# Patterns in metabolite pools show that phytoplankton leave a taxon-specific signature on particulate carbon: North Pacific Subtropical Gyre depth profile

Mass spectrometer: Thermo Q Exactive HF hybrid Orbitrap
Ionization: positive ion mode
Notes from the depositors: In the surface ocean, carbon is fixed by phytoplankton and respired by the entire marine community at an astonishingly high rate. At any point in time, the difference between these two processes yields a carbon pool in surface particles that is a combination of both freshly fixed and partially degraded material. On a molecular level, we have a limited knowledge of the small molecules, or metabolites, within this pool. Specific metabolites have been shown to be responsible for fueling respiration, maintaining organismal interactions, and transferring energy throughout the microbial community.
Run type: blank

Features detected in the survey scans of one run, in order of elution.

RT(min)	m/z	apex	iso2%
0.72	95.044	5.0e5	-
0.72	92.523	4.2e5	-
0.72	124.544	3.7e5	-
0.72	208.575	3.5e5	-
0.72	464.874	2.9e5	-
0.72	408.852	2.6e5	-
0.72	103.548	2.6e5	-
0.72	462.846	2.4e5	-
0.72	166.065	2.3e5	-
0.72	107.031	2.2e5	-
0.72	340.923	1.4e5	-
0.73	300.964	5.4e5	-
0.73	610.809	5.4e5	-
0.73	250.939	5.3e5	-
0.73	542.822	5.0e5	-
0.73	170.041	4.8e5	-
0.73	122.109	4.6e5	-
0.73	184.003	4.6e5	-
0.73	474.834	4.5e5	-
0.73	404.908	4.4e5	-
0.73	294.955	4.3e5	-
0.73	304.691	4.0e5	-
0.73	154.005	3.9e5	-
0.73	313.961	3.8e5	-
0.73	130.492	3.8e5	-
0.73	104.524	3.5e5	-
0.73	160.031	3.5e5	-
0.73	286.942	3.1e5	-
0.73	197.565	3.1e5	-
0.73	299.999	2.8e5	-
0.73	225.030	2.7e5	-
0.73	292.961	2.7e5	-
0.73	106.029	2.6e5	-
0.73	189.060	2.5e5	-
0.73	177.007	2.5e5	-
0.73	104.532	2.5e5	-
0.73	109.042	2.3e5	-
0.73	472.896	2.3e5	-
0.73	117.960	2.3e5	-
0.73	158.024	2.2e5	-
0.73	190.012	2.2e5	-
0.73	340.961	2.2e5	-
0.73	110.522	2.2e5	-
0.73	175.003	2.2e5	-
0.73	100.527	2.2e5	-
0.73	109.532	2.2e5	-
0.73	319.054	2.1e5	-
0.73	223.929	2.1e5	-
0.73	212.032	2.0e5	-
0.73	100.531	2.0e5	-
0.73	321.916	1.8e5	-
0.73	112.036	1.8e5	-
0.73	166.108	1.7e5	-
0.73	112.979	1.7e5	-
0.73	218.034	1.6e5	-
0.73	165.068	1.5e5	-
0.73	155.505	1.5e5	-
0.73	181.029	1.5e5	-
0.73	540.884	1.4e5	-
0.73	205.025	5.3e5	-
0.73	186.981	5.0e5	-
0.73	158.986	4.7e5	-
0.73	141.959	4.7e5	-
0.73	121.040	4.6e5	-
0.73	201.991	3.2e5	-
0.73	156.077	2.5e5	-
0.73	410.925	2.4e5	-
0.73	140.996	2.0e5	-
0.73	180.990	2.0e5	-
0.73	154.908	1.8e5	-
0.73	224.012	1.5e5	-
0.73	339.904	1.3e5	-
0.74	245.029	3.4e5	-
0.74	131.534	3.0e5	-
0.74	119.037	2.4e5	-
0.74	201.019	2.2e5	-
0.74	224.516	1.6e5	-
0.74	448.025	1.5e5	-
0.74	304.895	1.3e5	-
0.74	173.092	1.1e5	-
0.74	391.033	4.5e5	-
0.74	125.131	3.3e5	-
0.74	120.988	3.1e5	-
0.74	175.119	3.0e5	-
0.74	413.015	1.9e5	-
0.75	274.122	3.7e5	-
0.75	164.921	1.6e5	-
0.75	217.068	1.5e5	-
0.75	347.095	1.3e5	-
0.75	138.137	1.2e5	-
0.75	147.031	9.2e4	-
0.76	144.982	5.2e5	-
0.76	165.014	3.0e5	-
0.76	155.013	2.2e5	-
0.76	146.981	2.0e5	-
0.76	134.967	6.8e4	-
0.76	135.003	3.9e5	-
0.76	161.129	2.4e5	-
0.76	90.092	2.1e5	-
0.76	205.002	1.6e5	-
